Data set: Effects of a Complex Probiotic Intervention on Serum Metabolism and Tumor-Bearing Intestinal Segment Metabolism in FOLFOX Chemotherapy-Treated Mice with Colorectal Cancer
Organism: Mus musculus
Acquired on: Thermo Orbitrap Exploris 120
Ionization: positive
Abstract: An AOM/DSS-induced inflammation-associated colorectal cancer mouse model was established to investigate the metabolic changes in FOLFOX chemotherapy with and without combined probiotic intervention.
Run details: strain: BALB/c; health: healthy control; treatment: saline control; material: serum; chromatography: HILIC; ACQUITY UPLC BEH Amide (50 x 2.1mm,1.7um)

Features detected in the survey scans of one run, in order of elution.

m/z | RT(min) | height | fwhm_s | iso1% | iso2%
585.295 | 0.34 | 7.4e5 | 3 | - | -
876.797 | 0.34 | 7.4e5 | 3 | - | -
521.336 | 0.34 | 7.4e5 | 3 | - | -
83.060 | 0.34 | 7.0e5 | 14 | - | -
652.411 | 0.34 | 6.6e5 | 3 | - | -
228.196 | 0.34 | 6.1e5 | 5 | - | -
675.544 | 0.34 | 5.4e5 | 3 | - | -
140.002 | 0.34 | 5.1e5 | 3 | - | -
140.118 | 0.34 | 4.4e5 | 3 | - | -
446.399 | 0.34 | 4.3e5 | 7 | - | -
437.193 | 0.34 | 3.0e5 | 3 | - | -
259.151 | 0.36 | 8.3e5 | 4 | - | -
703.214 | 0.36 | 5.1e5 | 5 | - | -
777.233 | 0.36 | 4.3e5 | 4 | - | -
215.125 | 0.36 | 3.6e5 | 4 | - | -
193.143 | 0.37 | 1.1e6 | 5 | - | -
186.221 | 0.37 | 9.2e5 | 15 | - | -
172.133 | 0.37 | 6.6e5 | 5 | - | -
295.211 | 0.37 | 6.0e5 | 6 | - | -
850.251 | 0.37 | 4.0e5 | 4 | 71 | -
684.203 | 0.37 | 3.4e5 | 13 | - | -
554.176 | 0.37 | 3.3e5 | 5 | - | -
630.194 | 0.37 | 2.7e5 | 5 | - | -
429.373 | 0.38 | 8.1e5 | 13 | 38 | -
90.091 | 0.38 | 5.3e5 | 14 | - | -
349.201 | 0.38 | 5.3e5 | 3 | - | -
301.075 | 0.38 | 4.6e5 | 3 | - | -
167.107 | 0.38 | 4.5e5 | 5 | - | -
419.243 | 0.38 | 4.0e5 | 3 | - | -
347.221 | 0.38 | 3.9e5 | 3 | - | -
132.102 | 0.38 | 2.9e5 | 12 | - | -
540.447 | 0.38 | 2.8e5 | 3 | - | -
371.101 | 0.38 | 2.8e5 | 5 | - | -
283.108 | 0.38 | 2.7e5 | 4 | - | -
356.264 | 0.38 | 2.4e5 | 4 | - | -
74.060 | 0.38 | 2.0e5 | 8 | - | -
496.421 | 0.38 | 2.0e5 | 3 | - | -
104.071 | 0.38 | 1.9e5 | 3 | - | -
184.060 | 0.39 | 2.9e6 | 3 | - | -
137.071 | 0.39 | 2.3e6 | 3 | - | -
316.144 | 0.39 | 1.8e6 | 3 | - | -
405.156 | 0.39 | 1.8e6 | 3 | - | -
88.076 | 0.39 | 1.8e6 | 12 | - | -
346.168 | 0.39 | 1.7e6 | 2 | - | -
281.196 | 0.39 | 1.7e6 | 3 | - | -
314.129 | 0.39 | 9.6e5 | 4 | - | -
99.092 | 0.39 | 9.1e5 | 14 | - | -
313.145 | 0.39 | 8.3e5 | 3 | - | -
336.134 | 0.39 | 6.1e5 | 3 | - | -
299.118 | 0.39 | 5.6e5 | 3 | - | -
298.222 | 0.39 | 5.3e5 | 2 | - | -
144.081 | 0.39 | 5.2e5 | 3 | - | -
147.055 | 0.39 | 4.9e5 | 5 | - | -
381.311 | 0.39 | 4.8e5 | 2 | - | -
614.483 | 0.39 | 4.2e5 | 6 | - | -
570.457 | 0.39 | 3.6e5 | 12 | - | -
526.431 | 0.39 | 3.5e5 | 12 | - | -
311.129 | 0.39 | 3.2e5 | 3 | - | -
257.128 | 0.39 | 3.1e5 | 3 | - | -
584.472 | 0.39 | 2.9e5 | 4 | - | -
330.124 | 0.39 | 2.7e5 | 3 | - | -
658.510 | 0.39 | 2.7e5 | 11 | - | -
628.499 | 0.39 | 2.6e5 | 13 | - | -
235.108 | 0.39 | 2.6e5 | 4 | - | -
482.405 | 0.39 | 2.6e5 | 3 | - | -
288.253 | 0.39 | 2.3e5 | 3 | - | -
161.117 | 0.39 | 2.2e5 | 4 | - | -
556.442 | 0.39 | 1.8e5 | 3 | - | -
117.102 | 0.40 | 3.0e6 | 3 | - | -
179.128 | 0.40 | 2.5e6 | 3 | - | -
364.285 | 0.40 | 2.1e6 | 2 | - | -
157.076 | 0.40 | 1.7e6 | 4 | - | -
146.060 | 0.40 | 1.5e6 | 4 | - | -
219.076 | 0.40 | 1.4e6 | 4 | - | -
114.091 | 0.40 | 1.4e6 | 3 | - | -
321.243 | 0.40 | 1.1e6 | 3 | - | -
159.092 | 0.40 | 1.0e6 | 5 | - | -
245.136 | 0.40 | 9.5e5 | 5 | - | -
103.075 | 0.40 | 8.9e5 | 3 | - | -
148.039 | 0.40 | 8.2e5 | 3 | - | -
201.110 | 0.40 | 5.2e5 | 3 | - | -
132.044 | 0.40 | 5.0e5 | 5 | - | -
187.087 | 0.40 | 4.4e5 | 5 | - | -
189.066 | 0.40 | 3.1e5 | 11 | - | -
156.068 | 0.40 | 3.0e5 | 5 | - | -
332.139 | 0.40 | 2.3e5 | 5 | - | -
156.102 | 0.40 | 1.7e5 | 3 | - | -
315.160 | 0.41 | 2.4e6 | 3 | - | -
220.108 | 0.41 | 2.0e6 | 5 | - | -
172.087 | 0.41 | 2.0e6 | 11 | 16 | -
172.063 | 0.41 | 1.9e6 | 3 | - | -
267.180 | 0.41 | 1.8e6 | 2 | - | -
523.317 | 0.41 | 1.8e6 | 2 | - | -
317.211 | 0.41 | 1.7e6 | 4 | - | -
165.091 | 0.41 | 1.2e6 | 3 | - | -
189.148 | 0.41 | 1.2e6 | 3 | - | -
742.537 | 0.41 | 1.1e6 | 5 | - | -
129.102 | 0.41 | 8.2e5 | 4 | - | -
768.552 | 0.41 | 8.2e5 | 5 | - | -
277.216 | 0.41 | 8.0e5 | 2 | - | -
299.200 | 0.41 | 6.5e5 | 2 | - | -
352.248 | 0.41 | 6.3e5 | 3 | - | -
149.071 | 0.41 | 5.8e5 | 10 | - | -
279.113 | 0.41 | 2.2e5 | 3 | - | -
102.055 | 0.41 | 2.0e5 | 6 | - | -
165.112 | 0.42 | 1.9e6 | 3 | - | -
359.150 | 0.42 | 1.8e6 | 3 | - | -
174.149 | 0.42 | 1.4e6 | 2 | - | -
231.120 | 0.42 | 7.9e5 | 3 | - | -
295.227 | 0.42 | 6.6e5 | 4 | - | -
185.071 | 0.42 | 6.1e5 | 5 | - | -
628.538 | 0.42 | 3.5e5 | 3 | - | -
351.216 | 0.42 | 3.4e5 | 3 | - | -
333.206 | 0.42 | 3.1e5 | 7 | - | -
176.070 | 0.42 | 2.6e5 | 9 | - | -
100.076 | 0.43 | 2.9e6 | 3 | - | -
359.219 | 0.43 | 2.5e6 | 2 | - | -
325.145 | 0.43 | 1.6e6 | 3 | - | -
382.295 | 0.43 | 1.4e6 | 3 | - | -
329.139 | 0.43 | 7.6e5 | 5 | - | -
304.284 | 0.43 | 7.4e5 | 2 | - | -
86.096 | 0.43 | 6.1e5 | 11 | - | -
207.076 | 0.43 | 5.8e5 | 5 | - | -
253.164 | 0.43 | 5.2e5 | 3 | - | -
233.092 | 0.43 | 4.9e5 | 9 | - | -
168.077 | 0.43 | 4.2e5 | 4 | - | -
149.023 | 0.43 | 3.9e5 | 15 | - | -
205.097 | 0.43 | 2.9e5 | 6 | - | -
879.577 | 0.43 | 2.1e5 | 4 | - | -
102.128 | 0.44 | 2.9e6 | 15 | - | -
281.174 | 0.44 | 2.5e6 | 3 | - | -
807.638 | 0.44 | 2.0e6 | 7 | 46 | -
145.076 | 0.44 | 6.6e5 | 5 | - | -
237.148 | 0.44 | 6.4e5 | 9 | - | -
122.081 | 0.44 | 5.9e5 | 13 | - | -
794.566 | 0.44 | 3.9e5 | 7 | - | -
770.568 | 0.44 | 3.3e5 | 5 | - | -
144.102 | 0.44 | 2.2e5 | 6 | - | -
182.081 | 0.44 | 2.0e5 | 3 | - | -
357.134 | 0.44 | 1.9e5 | 6 | - | -
217.104 | 0.45 | 3.0e6 | 3 | - | -
682.561 | 0.45 | 2.9e6 | 2 | - | -
240.180 | 0.45 | 2.0e6 | 3 | - | -
89.060 | 0.45 | 1.6e6 | 3 | - | -
689.559 | 0.45 | 1.5e6 | 9 | 49 | 13
170.071 | 0.45 | 1.1e6 | 9 | - | -
78.175 | 0.45 | 9.6e5 | 9 | - | -
133.086 | 0.45 | 6.4e5 | 3 | - | -
233.079 | 0.45 | 6.0e5 | 3 | - | -
801.677 | 0.45 | 5.0e5 | 6 | - | -
835.665 | 0.45 | 5.0e5 | 5 | - | -
733.617 | 0.45 | 3.2e5 | 7 | - | -
90.186 | 0.45 | 3.0e5 | 7 | - | -
177.112 | 0.45 | 2.6e5 | 3 | - | -
92.037 | 0.45 | 1.8e5 | 11 | - | -
256.175 | 0.47 | 2.4e6 | 3 | - | -
785.653 | 0.47 | 2.3e6 | 9 | 62 | -
799.670 | 0.47 | 2.2e6 | 9 | - | -
261.131 | 0.47 | 1.5e6 | 3 | - | -
87.512 | 0.47 | 1.4e6 | 4 | - | -
173.078 | 0.47 | 1.3e6 | 3 | - | -
284.207 | 0.47 | 1.1e6 | 3 | - | -
809.652 | 0.47 | 1.0e6 | 7 | - | -
193.122 | 0.47 | 9.0e5 | 3 | - | -
168.123 | 0.47 | 8.9e5 | 3 | - | -
431.315 | 0.47 | 8.7e5 | 5 | - | -
275.125 | 0.47 | 8.5e5 | 2 | - | -
90.410 | 0.47 | 6.7e5 | 8 | - | -
277.105 | 0.47 | 6.4e5 | 3 | - | -
581.239 | 0.47 | 6.2e5 | 4 | 48 | -
118.086 | 0.47 | 3.6e5 | 12 | - | -
675.543 | 0.47 | 3.6e5 | 7 | - | -
90.521 | 0.47 | 3.2e5 | 7 | - | -
90.297 | 0.47 | 1.4e5 | 3 | - | -
321.131 | 0.48 | 2.7e6 | 3 | - | -
450.379 | 0.48 | 2.4e6 | 3 | - | -
299.149 | 0.48 | 2.3e6 | 3 | - | -
337.105 | 0.48 | 1.3e6 | 3 | - | -
305.157 | 0.48 | 1.0e6 | 3 | - | -
328.233 | 0.48 | 9.9e5 | 3 | - | -
165.076 | 0.48 | 9.6e5 | 3 | - | -
306.264 | 0.48 | 8.2e5 | 3 | - | -
337.235 | 0.48 | 7.3e5 | 3 | - | -
135.080 | 0.48 | 6.4e5 | 3 | - | -
451.164 | 0.48 | 4.9e5 | 3 | - | -
331.155 | 0.48 | 4.6e5 | 6 | - | -
386.200 | 0.48 | 4.3e5 | 3 | - | -
297.242 | 0.48 | 2.9e5 | 5 | - | -
265.180 | 0.48 | 2.6e5 | 4 | - | -
280.263 | 0.49 | 2.1e6 | 3 | - | -
298.274 | 0.49 | 2.1e6 | 3 | - | -
398.290 | 0.49 | 1.4e6 | 3 | - | -
279.232 | 0.49 | 8.8e5 | 5 | - | -
335.221 | 0.49 | 8.5e5 | 5 | - | -
235.108 | 0.49 | 7.8e5 | 3 | - | -
816.697 | 0.49 | 6.7e5 | 8 | - | -
370.258 | 0.49 | 6.7e5 | 3 | - | -
268.263 | 0.49 | 6.1e5 | 3 | - | -
375.214 | 0.49 | 5.3e5 | 3 | - | -
820.584 | 0.49 | 3.4e5 | 4 | - | -
185.165 | 0.49 | 3.0e5 | 3 | - | -
701.558 | 0.50 | 1.9e6 | 5 | 47 | -
365.157 | 0.50 | 1.2e6 | 3 | - | -
349.183 | 0.50 | 1.1e6 | 3 | - | -
494.405 | 0.50 | 1.0e6 | 3 | - | -
372.259 | 0.50 | 9.2e5 | 3 | - | -
787.661 | 0.50 | 7.1e5 | 7 | - | -
254.248 | 0.50 | 6.8e5 | 3 | - | -
757.625 | 0.50 | 6.2e5 | 8 | - | -
725.560 | 0.50 | 4.8e5 | 7 | - | -
391.188 | 0.50 | 3.7e5 | 3 | - | -
185.128 | 0.50 | 3.3e5 | 3 | - | -
245.059 | 0.50 | 3.2e5 | 5 | - | -
104.071 | 0.50 | 2.3e5 | 3 | - | -
409.183 | 0.51 | 1.5e6 | 3 | - | -
393.209 | 0.51 | 1.0e6 | 3 | - | -
719.584 | 0.51 | 9.3e5 | 3 | - | -
416.285 | 0.51 | 8.0e5 | 3 | - | -
130.086 | 0.51 | 7.3e5 | 5 | - | -
575.467 | 0.51 | 3.4e5 | 4 | - | -
246.152 | 0.51 | 3.3e5 | 3 | - | -
759.503 | 0.51 | 2.4e5 | 4 | - | -
760.492 | 0.51 | 2.1e5 | 5 | - | -
622.540 | 0.51 | 1.9e5 | 3 | - | -
716.566 | 0.52 | 2.9e6 | 3 | 43 | -
90.067 | 0.52 | 1.9e6 | 5 | - | -
188.967 | 0.52 | 1.5e6 | 3 | - | -
86.953 | 0.52 | 1.3e6 | 5 | - | -
729.593 | 0.52 | 1.1e6 | 9 | - | -
251.128 | 0.52 | 1.0e6 | 3 | - | -
231.014 | 0.52 | 5.7e5 | 3 | - | -
249.025 | 0.52 | 5.4e5 | 3 | - | -
140.002 | 0.52 | 5.2e5 | 8 | - | -
577.482 | 0.52 | 5.0e5 | 4 | - | -
759.642 | 0.52 | 5.0e5 | 8 | - | -
135.044 | 0.52 | 4.4e5 | 8 | - | -
714.551 | 0.52 | 3.7e5 | 3 | - | -
579.498 | 0.52 | 2.7e5 | 4 | - | -
84.081 | 0.52 | 2.7e5 | 13 | - | -
759.625 | 0.52 | 2.6e5 | 5 | - | -
122.071 | 0.52 | 2.5e5 | 3 | - | -
610.504 | 0.52 | 2.2e5 | 3 | - | -
86.060 | 0.53 | 1.8e6 | 4 | - | -
84.510 | 0.53 | 1.5e6 | 9 | - | -
108.056 | 0.53 | 1.4e6 | 11 | - | -
453.209 | 0.53 | 1.2e6 | 5 | 20 | -
415.254 | 0.53 | 9.5e5 | 3 | - | -
177.066 | 0.53 | 7.9e5 | 3 | - | -
437.235 | 0.53 | 7.0e5 | 3 | - | -
116.070 | 0.53 | 6.6e5 | 3 | - | -
561.488 | 0.53 | 6.5e5 | 4 | - | -
460.311 | 0.53 | 6.3e5 | 3 | - | -
559.472 | 0.53 | 5.7e5 | 3 | - | -
219.174 | 0.53 | 5.4e5 | 2 | - | -
125.071 | 0.53 | 4.4e5 | 10 | - | -
894.693 | 0.54 | 2.8e6 | 3 | 58 | -
900.683 | 0.54 | 2.2e6 | 3 | 58 | -
878.570 | 0.54 | 2.1e6 | 2 | - | -
111.055 | 0.54 | 1.7e6 | 6 | - | -
145.097 | 0.54 | 1.6e6 | 3 | - | -
918.694 | 0.54 | 1.4e6 | 3 | - | -
880.716 | 0.54 | 1.4e6 | 3 | - | -
153.066 | 0.54 | 7.6e5 | 3 | - | -
85.076 | 0.54 | 4.7e5 | 3 | - | -
140.118 | 0.54 | 4.0e5 | 8 | - | -
199.001 | 0.54 | 3.0e5 | 7 | - | -
81.619 | 0.54 | 2.3e5 | 7 | - | -
90.957 | 0.55 | 2.5e6 | 3 | - | -
87.842 | 0.55 | 1.6e6 | 3 | - | -
802.572 | 0.55 | 1.5e6 | 3 | - | -
497.235 | 0.55 | 1.5e6 | 3 | - | -
842.603 | 0.55 | 8.5e5 | 3 | - | -
481.261 | 0.55 | 7.9e5 | 3 | - | -
182.048 | 0.55 | 6.3e5 | 3 | - | -
482.405 | 0.55 | 2.8e5 | 7 | - | -
88.290 | 0.56 | 2.7e6 | 3 | - | -
870.691 | 0.56 | 2.6e6 | 3 | 48 | -
91.181 | 0.56 | 1.6e6 | 3 | - | -
86.285 | 0.56 | 1.5e6 | 3 | - | -
88.066 | 0.56 | 1.5e6 | 3 | - | -
88.514 | 0.56 | 1.4e6 | 3 | - | -
87.176 | 0.56 | 1.1e6 | 7 | - | -
88.177 | 0.56 | 8.0e5 | 3 | - | -
842.662 | 0.58 | 2.6e6 | 3 | 47 | -
764.558 | 0.58 | 2.0e6 | 3 | 34 | -
802.666 | 0.58 | 1.7e6 | 3 | 50 | -
828.686 | 0.58 | 1.5e6 | 3 | 54 | -
744.626 | 0.58 | 1.3e6 | 3 | - | -
742.611 | 0.58 | 8.6e5 | 3 | - | -
83.618 | 0.58 | 8.0e5 | 3 | - | -
90.403 | 0.59 | 2.5e6 | 3 | - | -
774.637 | 0.59 | 2.1e6 | 4 | - | -
801.656 | 0.59 | 2.0e6 | 3 | - | -
88.510 | 0.59 | 1.8e6 | 3 | - | -
85.399 | 0.59 | 1.6e6 | 3 | - | -
90.515 | 0.59 | 1.1e6 | 3 | - | -
738.544 | 0.59 | 1.0e6 | 4 | - | -
87.736 | 0.60 | 2.5e6 | 4 | - | -
608.386 | 0.60 | 2.3e6 | 7 | 22 | -
88.958 | 0.60 | 2.3e6 | 3 | - | -
740.559 | 0.60 | 1.0e6 | 5 | - | -
195.644 | 0.60 | 8.6e5 | 3 | - | -
196.652 | 0.61 | 9.9e5 | 5 | - | -
82.957 | 0.61 | 7.7e5 | 5 | - | -
84.733 | 0.62 | 2.5e6 | 3 | - | -
86.728 | 0.62 | 2.0e6 | 3 | - | -
189.645 | 0.62 | 1.9e6 | 4 | 40 | -
84.062 | 0.62 | 1.3e6 | 3 | - | -
716.556 | 0.62 | 1.3e6 | 3 | - | -
88.503 | 0.62 | 1.0e6 | 3 | - | -
193.098 | 0.62 | 9.3e5 | 4 | - | -
86.840 | 0.62 | 9.3e5 | 3 | - | -
189.639 | 0.62 | 8.6e5 | 3 | - | -
766.533 | 0.62 | 8.0e5 | 6 | - | -
757.592 | 0.62 | 7.1e5 | 5 | - | -
189.894 | 0.62 | 7.0e5 | 4 | - | -
728.561 | 0.63 | 2.8e6 | 6 | 32 | -
726.537 | 0.63 | 1.9e6 | 5 | - | -
700.526 | 0.63 | 1.6e6 | 5 | 56 | -
189.767 | 0.63 | 1.6e6 | 3 | - | -
784.077 | 0.63 | 1.3e6 | 4 | - | -
652.408 | 0.63 | 1.3e6 | 7 | - | -
764.523 | 0.63 | 9.7e5 | 5 | - | -
82.729 | 0.63 | 9.6e5 | 3 | - | -
190.018 | 0.63 | 6.5e5 | 4 | - | -
90.091 | 0.63 | 6.4e5 | 50 | - | -
771.063 | 0.64 | 1.9e6 | 3 | - | -
778.047 | 0.64 | 1.1e6 | 3 | - | -
758.737 | 0.65 | 1.9e6 | 5 | - | -
696.440 | 0.65 | 1.4e6 | 3 | - | -
74.060 | 0.65 | 8.2e5 | 2 | - | -
84.734 | 0.65 | 6.4e5 | 5 | - | -
521.337 | 0.65 | 6.1e5 | 6 | - | -
433.284 | 0.65 | 4.1e5 | 9 | - | -
398.761 | 0.66 | 8.7e5 | 3 | 70 | -
428.777 | 0.66 | 8.7e5 | 3 | - | -
733.593 | 0.66 | 8.3e5 | 7 | - | -
1149.353 | 0.66 | 7.9e5 | 2 | 75 | -
99.092 | 0.66 | 7.3e5 | 21 | - | -
168.065 | 0.66 | 5.8e5 | 9 | - | -
740.463 | 0.66 | 5.5e5 | 4 | - | -
453.209 | 0.66 | 4.7e5 | 3 | - | -
541.261 | 0.66 | 4.1e5 | 3 | - | -
718.537 | 0.68 | 2.1e6 | 5 | 45 | -
702.541 | 0.68 | 1.9e6 | 7 | - | -
266.186 | 0.68 | 1.6e6 | 4 | - | -
716.522 | 0.68 | 1.5e6 | 5 | 66 | -
840.653 | 0.68 | 6.2e5 | 3 | - | -
780.456 | 0.68 | 6.0e5 | 4 | - | -
270.315 | 0.68 | 5.4e5 | 3 | - | -
379.249 | 0.68 | 4.9e5 | 7 | - | -
497.235 | 0.68 | 4.5e5 | 3 | - | -
150.055 | 0.68 | 3.6e5 | 30 | - | -
78.175 | 0.68 | 1.7e5 | 4 | - | -
111.055 | 0.69 | 2.4e6 | 4 | - | -
102.128 | 0.69 | 2.2e6 | 39 | - | -
704.581 | 0.69 | 1.3e6 | 7 | - | -
309.109 | 0.69 | 1.2e6 | 7 | - | -
772.531 | 0.69 | 1.1e6 | 10 | 46 | -
780.589 | 0.69 | 9.8e5 | 7 | 48 | -
529.528 | 0.69 | 9.5e5 | 3 | - | -
150.058 | 0.69 | 8.2e5 | 5 | - | -
573.554 | 0.69 | 8.0e5 | 3 | - | -
787.527 | 0.69 | 6.0e5 | 4 | - | -
805.548 | 0.69 | 4.4e5 | 5 | - | -
773.624 | 0.69 | 4.2e5 | 3 | - | -
689.559 | 0.69 | 4.0e5 | 4 | - | -
342.336 | 0.69 | 3.9e5 | 4 | - | -
429.372 | 0.69 | 3.8e5 | 13 | - | -
743.576 | 0.69 | 3.3e5 | 3 | - | -
389.257 | 0.69 | 3.1e5 | 7 | - | -
159.008 | 0.69 | 1.9e5 | 3 | - | -
86.060 | 0.70 | 2.4e6 | 34 | - | -
786.563 | 0.70 | 1.2e6 | 4 | - | -
279.083 | 0.70 | 9.4e5 | 5 | - | -
836.548 | 0.70 | 8.6e5 | 4 | 42 | 64
800.655 | 0.70 | 4.1e5 | 7 | 80 | -
976.654 | 0.70 | 3.0e5 | 5 | - | -
701.561 | 0.70 | 2.9e5 | 6 | - | -
265.180 | 0.70 | 2.8e5 | 5 | - | -
274.274 | 0.71 | 9.5e5 | 6 | - | -
99.055 | 0.71 | 4.9e5 | 15 | - | -
116.070 | 0.71 | 4.5e5 | 7 | - | -
242.284 | 0.71 | 4.2e5 | 3 | - | -
864.574 | 0.71 | 3.0e5 | 3 | - | -
868.639 | 0.71 | 3.0e5 | 5 | - | -
793.552 | 0.71 | 2.7e5 | 8 | - | -
252.126 | 0.71 | 2.4e5 | 5 | - | -
904.583 | 0.71 | 2.2e5 | 5 | - | -
846.540 | 0.71 | 1.5e5 | 5 | - | -
826.598 | 0.72 | 8.2e5 | 6 | 75 | -
401.261 | 0.72 | 5.4e5 | 7 | - | -
421.259 | 0.72 | 4.0e5 | 7 | 49 | -
870.650 | 0.72 | 3.5e5 | 3 | - | -
113.071 | 0.72 | 3.4e5 | 8 | - | -
174.074 | 0.72 | 3.0e5 | 21 | - | -
132.102 | 0.72 | 2.7e5 | 31 | - | -
205.118 | 0.72 | 2.1e5 | 3 | - | -
628.499 | 0.72 | 2.0e5 | 45 | - | -
200.237 | 0.72 | 2.0e5 | 3 | - | -
